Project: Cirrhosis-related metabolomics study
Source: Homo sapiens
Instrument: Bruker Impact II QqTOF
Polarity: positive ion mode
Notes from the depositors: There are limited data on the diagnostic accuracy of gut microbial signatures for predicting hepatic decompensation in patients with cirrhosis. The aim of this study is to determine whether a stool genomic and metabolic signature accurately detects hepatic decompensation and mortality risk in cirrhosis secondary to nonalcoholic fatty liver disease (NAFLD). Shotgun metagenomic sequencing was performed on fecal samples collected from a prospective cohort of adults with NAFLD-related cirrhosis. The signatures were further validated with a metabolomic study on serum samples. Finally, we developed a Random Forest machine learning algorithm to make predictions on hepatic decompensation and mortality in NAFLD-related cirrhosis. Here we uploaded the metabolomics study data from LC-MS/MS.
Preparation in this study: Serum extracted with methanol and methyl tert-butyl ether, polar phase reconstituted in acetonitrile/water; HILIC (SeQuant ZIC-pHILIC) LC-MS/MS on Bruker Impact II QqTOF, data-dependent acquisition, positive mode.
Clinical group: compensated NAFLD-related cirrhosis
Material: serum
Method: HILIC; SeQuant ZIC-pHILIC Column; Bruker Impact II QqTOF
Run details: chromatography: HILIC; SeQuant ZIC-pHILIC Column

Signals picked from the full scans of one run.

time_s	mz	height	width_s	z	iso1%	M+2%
1252	116.985	6.0e2	14	-	-	-
1252	305.967	6.2e2	5	-	-	-
1254	329.211	4.7e2	8	-	-	-
1255	177.005	7.1e2	5	-	-	-
1255	246.206	7.4e2	26	-	-	-
1256	173.983	4.8e2	3	-	-	-
1257	125.069	5.0e2	2	-	-	-
1257	175.026	7.3e2	4	-	-	-
1259	140.066	6.7e2	3	-	-	-
1260	130.085	4.2e2	3	-	-	-
1261	177.005	6.9e2	7	-	-	-
1263	140.067	7.8e2	19	-	-	-
1265	329.209	4.8e2	4	-	-	-
1267	173.982	6.3e2	6	-	-	-
1267	246.205	5.2e2	6	-	-	-
1268	329.214	5.4e2	2	-	-	-
1271	311.202	1.1e3	15	-	-	-
1271	219.051	4.9e2	3	-	-	-
1272	173.983	5.5e2	1	-	-	-
1273	163.017	6.5e2	12	-	-	-
1276	329.212	6.0e2	12	-	-	-
1276	246.206	6.4e2	4	-	-	-
1276	158.995	4.6e2	2	-	-	-
1278	305.968	6.7e2	18	-	-	-
1278	177.004	5.4e2	4	-	-	-
1279	219.052	4.1e2	4	-	-	-
1280	246.206	6.4e2	5	-	-	-
1282	177.005	8.0e2	16	-	-	-
1282	305.966	5.1e2	2	-	-	-
1285	173.984	6.3e2	11	-	-	-
1285	116.985	5.7e2	2	-	-	-
1285	140.066	5.0e2	3	-	-	-
1285	311.202	8.2e2	13	-	-	-
1286	246.208	5.0e2	4	-	-	-
1289	131.116	3.6e2	4	-	-	-
1289	163.016	7.1e2	7	-	-	-
1291	305.969	6.1e2	16	-	-	-
1292	219.053	4.8e2	4	-	-	-
1293	143.053	4.9e2	4	-	-	-
1294	125.070	6.3e2	6	-	-	-
1295	246.206	6.5e2	15	-	-	-
1295	140.066	6.0e2	9	-	-	-
1297	219.054	5.0e2	2	-	-	-
1300	329.212	6.9e2	18	-	-	-
1301	116.985	5.8e2	12	-	-	-
1302	173.984	4.7e2	4	-	-	-
1303	163.017	6.9e2	14	-	-	-
1306	177.005	7.3e2	12	-	-	-
1306	246.204	6.3e2	2	-	-	-
1306	143.052	5.8e2	2	-	-	-
1307	132.100	3.6e2	3	-	-	-
1308	305.969	5.8e2	13	-	-	-
1308	158.994	8.7e2	8	-	-	-
1309	116.985	4.5e2	3	-	-	-
1310	173.983	4.9e2	7	-	-	-
1310	73.065	5.2e2	7	-	-	-
1311	305.965	5.3e2	3	-	-	-
1313	116.985	5.8e2	2	-	-	-
1315	143.053	4.8e2	4	-	-	-
1316	82.026	7.9e2	20	-	-	-
1316	125.069	6.1e2	9	-	-	-
1316	140.067	5.5e2	7	-	-	-
1316	217.037	8.3e2	5	-	-	-
1318	116.986	5.5e2	4	-	-	-
1318	235.048	5.7e2	3	-	-	-
1319	305.969	6.8e2	7	-	-	-
1319	177.006	8.4e2	10	-	-	-
1320	140.067	6.8e2	5	-	-	-
1320	73.065	5.3e2	3	-	-	-
1323	116.985	7.1e2	8	-	-	-
1324	143.052	5.1e2	6	-	-	-
1327	315.233	1.0e3	60	-	-	-
1327	246.205	7.1e2	8	-	-	-
1327	305.968	7.1e2	14	-	-	-
1330	235.047	4.8e2	5	-	-	-
1335	116.986	6.1e2	5	-	-	-
1335	140.066	5.0e2	4	-	-	-
1338	125.069	7.0e2	4	-	-	-
1339	219.054	5.4e2	5	-	-	-
1339	246.206	5.4e2	2	-	-	-
1341	82.027	9.8e2	17	-	-	-
1345	175.026	1.1e3	84	-	-	-
1347	246.207	4.7e2	2	-	-	-
1347	143.053	4.7e2	2	-	-	-
1348	177.005	6.5e2	40	-	-	-
1348	163.016	8.0e2	64	-	-	-
1349	82.027	7.6e2	7	-	-	-
1351	116.985	5.9e2	18	-	-	-
1352	305.967	7.5e2	16	-	-	-
1355	158.994	8.7e2	39	-	-	-
1355	125.070	5.5e2	5	-	-	-
1355	235.049	5.0e2	6	-	-	-
1356	329.212	8.3e2	35	-	-	-
1358	217.037	1.0e3	12	-	-	-
1359	143.052	7.6e2	4	-	-	-
1360	140.066	5.0e2	5	-	-	-
1365	235.048	5.4e2	7	-	-	-
1365	116.985	5.6e2	10	-	-	-
1367	143.052	6.3e2	3	-	-	-
1368	128.070	3.8e2	2	-	-	-
1369	246.205	4.6e2	3	-	-	-
1373	73.065	4.9e2	4	-	-	-
1373	158.995	8.1e2	26	-	-	-
1374	143.053	6.1e2	6	-	-	-
1375	177.005	6.3e2	12	-	-	-
1377	116.986	6.6e2	5	-	-	-
1377	219.053	5.2e2	5	-	-	-
1379	125.070	7.4e2	3	-	-	-
1379	172.988	5.1e2	4	-	-	-
1383	82.027	8.5e2	16	-	-	-
1383	329.212	8.0e2	28	-	-	-
1385	163.016	7.6e2	33	-	-	-
1385	219.053	6.0e2	8	-	-	-
1386	143.053	7.8e2	8	-	-	-
1389	235.049	5.0e2	3	-	-	-
1392	219.051	6.2e2	4	-	-	-
1395	315.233	9.9e2	27	-	-	-
1396	116.985	6.0e2	7	-	-	-
1396	125.070	6.1e2	3	-	-	-
1397	155.972	8.1e2	51	-	-	-
1399	219.053	4.5e2	4	-	-	-
1402	143.053	4.0e2	3	-	-	-
1402	177.005	7.5e2	13	-	-	-
1404	82.027	6.7e2	3	-	-	-
1404	128.069	5.0e2	9	-	-	-
1404	237.066	4.2e2	3	-	-	-
1407	143.052	5.5e2	2	-	-	-
1409	73.066	4.9e2	3	-	-	-
1410	98.976	2.3e3	17	-	-	-
1410	158.995	7.7e2	28	-	-	-
1410	177.005	6.7e2	31	-	-	-
1412	82.026	6.9e2	14	-	-	-
1414	157.015	1.5e3	9	-	-	-
1414	219.052	6.2e2	3	-	-	-
1415	329.213	8.2e2	28	-	-	-
1417	116.986	5.6e2	8	-	-	-
1419	125.070	4.5e2	2	-	-	-
1420	143.052	9.3e2	13	-	-	-
1422	128.070	5.9e2	6	-	-	-
1423	235.048	6.2e2	5	-	-	-
1424	329.215	7.5e2	2	-	-	-
1428	329.212	6.8e2	2	-	-	-
1431	116.986	5.7e2	2	-	-	-
1434	125.070	5.9e2	10	-	-	-
1434	329.213	7.9e2	21	-	-	-
1434	163.017	8.1e2	21	-	-	-
1434	311.204	8.1e2	5	-	-	-
1436	158.995	7.1e2	21	-	-	-
1441	155.972	9.2e2	22	-	-	-
1444	305.968	6.6e2	29	-	-	-
1445	315.232	1.1e3	14	-	-	-
1446	177.005	8.1e2	11	-	-	-
1447	125.069	4.8e2	3	-	-	-
1447	175.026	9.7e2	35	-	-	-
1449	205.063	4.8e2	1	-	-	-
1451	219.052	5.4e2	2	-	-	-
1451	143.052	7.4e2	25	-	-	-
1454	82.027	8.4e2	36	-	-	-
1455	329.214	6.5e2	11	-	-	-
1456	125.071	4.4e2	5	-	-	-
1457	116.986	6.6e2	10	-	-	-
1459	140.067	4.1e2	5	-	-	-
1464	73.065	4.8e2	2	-	-	-
1464	235.048	4.2e2	3	-	-	-
1467	125.070	6.6e2	3	-	-	-
1467	305.967	5.4e2	7	-	-	-
1468	315.231	8.5e2	3	-	-	-
1469	116.986	6.4e2	5	-	-	-
1470	329.213	7.0e2	16	-	-	-
1472	177.006	1.0e3	17	-	-	-
1473	163.017	7.5e2	32	-	-	-
1477	305.967	8.5e2	8	-	-	-
1477	235.049	5.3e2	3	-	-	-
1477	155.973	7.7e2	5	-	-	-
1480	329.211	6.6e2	2	-	-	-
1481	116.985	4.2e2	2	-	-	-
1481	173.983	3.9e2	2	-	-	-
1483	217.037	8.2e2	74	-	-	-
1483	175.026	7.3e2	30	-	-	-
1483	125.070	7.0e2	6	-	-	-
1484	158.995	9.9e2	28	-	-	-
1486	329.213	7.2e2	4	-	-	-
1486	104.993	8.9e2	89	-	-	-
1487	116.985	5.8e2	3	-	-	-
1489	163.017	7.0e2	10	-	-	-
1489	128.070	4.6e2	7	-	-	-
1489	155.973	7.5e2	26	-	-	-
1490	329.215	5.9e2	7	-	-	-
1493	305.968	7.5e2	9	-	-	-
1493	73.065	5.7e2	6	-	-	-
1495	82.027	8.6e2	40	-	-	-
1495	235.049	5.8e2	5	-	-	-
1497	81.032	9.3e2	18	-	-	-
1497	219.052	4.2e2	4	-	-	-
1497	177.005	8.2e2	21	-	-	-
1497	221.087	3.6e2	6	-	-	-
1498	305.968	6.2e2	6	-	-	-
1498	159.048	3.8e2	2	-	-	-
1498	158.996	6.3e2	7	-	-	-
1499	128.070	5.8e2	4	-	-	-
